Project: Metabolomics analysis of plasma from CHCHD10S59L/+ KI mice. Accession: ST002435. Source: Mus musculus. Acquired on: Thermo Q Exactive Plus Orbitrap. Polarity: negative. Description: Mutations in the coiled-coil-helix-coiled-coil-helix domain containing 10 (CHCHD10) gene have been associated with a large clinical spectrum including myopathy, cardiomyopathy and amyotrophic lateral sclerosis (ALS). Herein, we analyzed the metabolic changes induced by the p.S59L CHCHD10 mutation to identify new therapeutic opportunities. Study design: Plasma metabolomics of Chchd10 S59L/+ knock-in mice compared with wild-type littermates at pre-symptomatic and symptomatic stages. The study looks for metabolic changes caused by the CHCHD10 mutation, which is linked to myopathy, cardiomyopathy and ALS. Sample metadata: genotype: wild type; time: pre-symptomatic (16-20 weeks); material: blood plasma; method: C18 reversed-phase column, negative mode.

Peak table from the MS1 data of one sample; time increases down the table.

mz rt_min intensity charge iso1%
315.094 0.86 5.7e5 - -
402.878 0.86 5.4e5 - -
99.008 0.86 5.2e5 - -
133.024 0.86 5.0e5 - -
318.877 0.86 3.4e5 - -
285.096 0.86 3.4e5 - -
61.987 0.86 3.3e5 - -
226.083 0.86 2.9e5 - -
516.829 0.86 2.8e5 - -
436.823 0.86 2.8e5 - -
267.073 0.86 2.7e5 - -
529.863 0.86 2.6e5 - -
374.844 0.86 2.5e5 - -
363.926 0.86 2.4e5 - -
190.072 0.86 2.4e5 - -
309.032 0.86 2.4e5 - -
643.815 0.86 2.3e5 - -
86.023 0.86 1.8e5 - -
336.142 0.86 1.7e5 - -
538.811 0.86 1.6e5 - -
282.919 0.87 8.6e5 - -
322.083 0.87 7.8e5 - -
488.795 0.87 7.7e5 - -
185.056 0.87 7.7e5 - -
308.099 0.87 5.3e5 - -
507.881 0.87 4.8e5 - -
341.944 0.87 4.1e5 - -
387.115 0.87 3.5e5 - -
129.018 0.87 3.1e5 - -
192.051 0.87 3.0e5 - -
532.926 0.87 2.9e5 - -
548.900 0.87 2.8e5 - -
170.969 0.87 2.6e5 - -
230.947 0.87 2.5e5 - -
201.051 0.87 2.4e5 - -
449.904 0.87 2.3e5 - -
491.908 0.87 2.0e5 - -
68.994 0.87 9.0e5 - -
171.077 0.87 8.4e5 - -
255.014 0.87 6.9e5 - -
500.855 0.87 6.0e5 - -
59.012 0.87 5.5e5 - -
608.754 0.87 4.7e5 - -
456.847 0.87 4.6e5 - -
103.002 0.87 4.3e5 - -
316.864 0.87 4.2e5 - -
523.856 0.87 4.1e5 - -
163.024 0.87 4.0e5 - -
235.063 0.87 3.6e5 - -
141.066 0.87 3.3e5 - -
636.788 0.87 3.1e5 - -
357.918 0.87 3.1e5 - -
368.060 0.87 3.1e5 - -
243.039 0.87 3.0e5 - -
256.987 0.87 2.8e5 - -
418.852 0.87 2.7e5 - -
370.835 0.87 2.6e5 - -
283.067 0.87 2.4e5 - -
474.147 0.87 2.4e5 - -
624.728 0.87 2.2e5 - -
740.205 0.87 2.2e5 - -
100.932 0.87 2.1e5 - -
319.055 0.87 1.8e5 - -
175.024 0.87 1.7e5 - -
275.018 0.87 1.7e5 - -
384.038 0.87 1.7e5 - -
190.035 0.87 1.6e5 - -
390.818 0.87 1.5e5 - -
381.085 0.88 6.8e5 - -
162.040 0.88 4.9e5 - -
190.965 0.88 4.9e5 - -
405.092 0.88 4.4e5 - -
348.071 0.88 4.1e5 - -
352.094 0.88 3.9e5 - -
377.006 0.88 3.8e5 - -
133.013 0.88 3.8e5 - -
378.081 0.88 3.6e5 - -
380.006 0.88 3.4e5 - -
447.063 0.88 3.2e5 - -
321.075 0.88 3.2e5 - -
258.039 0.88 3.2e5 - -
147.029 0.88 3.1e5 - -
182.012 0.88 2.9e5 - -
690.757 0.88 2.7e5 - -
545.041 0.88 2.6e5 - -
485.899 0.88 2.5e5 - -
380.088 0.88 2.4e5 - -
728.713 0.88 2.2e5 - -
772.722 0.88 2.2e5 - -
643.017 0.88 2.1e5 - -
468.812 0.88 2.1e5 - -
312.995 0.88 1.9e5 - -
136.006 0.88 1.7e5 - -
137.033 0.88 1.7e5 - -
88.987 0.88 1.7e5 - -
204.051 0.88 1.7e5 - -
234.906 0.88 1.6e5 - -
586.772 0.88 9.2e5 - -
301.045 0.88 9.2e5 - -
113.925 0.88 8.2e5 - -
